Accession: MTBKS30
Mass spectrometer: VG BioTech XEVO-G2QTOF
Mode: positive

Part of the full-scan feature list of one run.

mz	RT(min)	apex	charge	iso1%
425.202	5.26	9.0e2	-	-
1033.540	5.26	8.0e2	-	-
1111.527	5.26	5.7e2	-	-
874.367	5.26	5.6e2	-	-
1194.586	5.26	1.1e3	1	63
1040.495	5.26	8.7e2	-	-
578.310	5.26	8.0e2	-	-
1056.517	5.26	1.3e3	-	-
1212.577	5.26	1.1e3	-	-
265.157	5.26	8.3e2	-	-
1213.565	5.26	8.8e2	-	-
441.291	5.26	5.9e2	-	-
593.293	5.27	1.2e3	-	-
415.201	5.27	6.8e2	-	-
1040.470	5.27	5.7e2	1	39
433.238	5.27	5.5e2	-	-
1196.565	5.27	6.0e2	-	-
269.226	5.27	5.7e2	-	-
1056.531	5.27	7.4e2	1	63
1212.533	5.27	5.6e2	-	-
1208.513	5.27	1.3e3	-	-
235.169	5.27	7.8e2	-	-
221.189	5.28	6.8e2	-	-
1209.500	5.28	5.4e2	1	81
547.250	5.28	1.3e3	-	-
1209.518	5.28	1.2e3	-	-
552.294	5.28	9.0e2	-	-
319.222	5.28	6.5e2	-	-
565.217	5.28	1.3e3	-	-
709.307	5.28	1.1e3	-	-
319.227	5.28	8.0e2	-	-
830.308	5.28	7.2e2	-	-
794.356	5.28	1.7e3	-	-
235.171	5.28	9.7e2	-	-
314.142	5.28	6.7e2	-	-
321.243	5.28	8.0e2	-	-
552.278	5.28	6.0e2	-	-
593.288	5.29	7.3e2	1	32
547.257	5.29	1.5e3	-	-
547.198	5.29	1.4e3	1	43
